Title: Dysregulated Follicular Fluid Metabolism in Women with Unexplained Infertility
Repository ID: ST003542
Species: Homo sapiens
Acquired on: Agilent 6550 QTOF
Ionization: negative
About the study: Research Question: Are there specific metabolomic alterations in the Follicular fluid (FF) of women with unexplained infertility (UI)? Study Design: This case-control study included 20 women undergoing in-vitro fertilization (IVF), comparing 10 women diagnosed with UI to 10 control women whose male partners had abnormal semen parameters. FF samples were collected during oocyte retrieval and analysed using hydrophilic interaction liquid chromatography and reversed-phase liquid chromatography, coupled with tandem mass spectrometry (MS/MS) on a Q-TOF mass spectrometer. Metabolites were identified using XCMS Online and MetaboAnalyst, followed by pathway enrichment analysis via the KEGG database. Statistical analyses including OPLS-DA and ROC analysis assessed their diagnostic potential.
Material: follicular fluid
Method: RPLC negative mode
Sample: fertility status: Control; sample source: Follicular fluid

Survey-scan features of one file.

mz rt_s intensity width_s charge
218.967 1046 7.7e2 13 -
192.880 1046 7.5e2 14 -
264.979 1046 5.2e2 14 -
100.953 1046 4.9e2 21 -
211.952 1046 3.5e2 13 -
142.945 1047 5.8e3 28 -
152.973 1047 5.0e3 33 -
178.972 1047 2.9e3 26 -
210.942 1047 1.4e3 35 -
202.914 1047 1.3e3 33 -
138.951 1047 1.2e3 17 -
152.880 1047 9.8e2 30 -
166.945 1047 9.3e2 28 -
112.902 1047 7.6e2 13 -
135.895 1047 7.2e2 18 -
248.919 1047 6.9e2 13 -
212.952 1047 6.9e2 16 -
266.845 1047 6.6e2 25 -
120.969 1047 5.2e2 14 -
147.982 1047 5.0e2 18 -
295.947 1047 4.2e2 31 -
322.942 1047 3.4e2 10 -
180.968 1048 5.2e3 27 -
296.943 1048 1.2e3 10 -
140.913 1048 1.1e3 84 -
220.964 1048 9.4e2 12 -
108.984 1048 9.3e2 17 -
238.929 1048 5.8e2 22 -
169.829 1048 5.6e2 24 -
135.890 1048 4.4e2 18 -
123.003 1048 3.3e2 13 -
129.865 1048 2.9e2 10 -
175.979 1048 2.9e2 11 -
172.922 1049 3.7e3 33 -
132.916 1049 3.6e3 32 -
218.924 1049 3.1e3 31 -
158.915 1049 2.7e3 32 -
312.872 1049 9.2e2 17 -
276.878 1049 8.6e2 20 -
136.908 1049 7.0e2 24 -
226.956 1049 6.4e2 16 -
312.912 1049 5.7e2 15 -
298.825 1049 4.3e2 31 -
146.021 1049 3.4e2 7 -
170.940 1050 4.8e3 28 -
168.943 1050 4.3e3 28 -
176.913 1050 2.4e3 14 -
144.942 1050 2.3e3 30 -
158.947 1050 2.3e3 34 -
134.913 1050 2.2e3 24 -
246.961 1050 1.2e3 19 -
216.918 1050 1.0e3 4 -
136.979 1050 1.0e3 20 -
204.951 1050 8.4e2 31 -
186.910 1050 7.0e2 11 -
214.850 1050 3.8e2 11 -
316.865 1050 3.4e2 22 -
237.849 1050 3.4e2 22 -
184.945 1051 6.2e3 36 1
154.955 1051 2.6e3 38 -
202.955 1051 2.2e3 32 -
196.938 1051 1.5e3 21 -
228.952 1051 1.4e3 20 -
212.948 1051 7.1e2 18 -
312.907 1051 6.7e2 16 -
202.989 1051 6.0e2 25 -
106.987 1051 5.6e2 21 -
134.984 1051 5.5e2 12 -
288.870 1051 5.4e2 13 -
190.930 1051 4.7e2 5 -
198.998 1051 4.1e2 8 -
264.929 1051 3.7e2 9 -
194.922 1052 2.3e3 36 -
248.916 1052 8.2e2 20 -
114.950 1052 6.9e2 19 -
264.851 1052 6.5e2 10 -
254.764 1052 5.3e2 31 -
270.794 1052 4.6e2 15 -
174.916 1053 5.2e3 39 -
220.921 1053 4.9e3 39 -
230.949 1053 4.7e3 33 -
182.949 1053 2.8e3 28 -
246.919 1053 2.0e3 27 -
208.897 1053 1.8e3 32 -
180.834 1053 9.1e2 38 -
306.930 1053 8.4e2 50 -
260.922 1053 8.1e2 13 -
314.867 1053 7.6e2 6 -
264.845 1053 6.6e2 15 -
176.992 1053 4.1e2 11 -
192.926 1055 4.1e3 32 -
200.915 1055 2.4e3 32 -
280.930 1055 2.1e3 48 -
222.917 1055 1.4e3 36 -
238.889 1055 1.2e3 7 -
268.905 1055 1.2e3 32 -
256.947 1055 1.1e3 24 -
216.913 1055 8.5e2 11 -
331.912 1055 7.0e2 145 -
188.908 1055 5.8e2 18 -
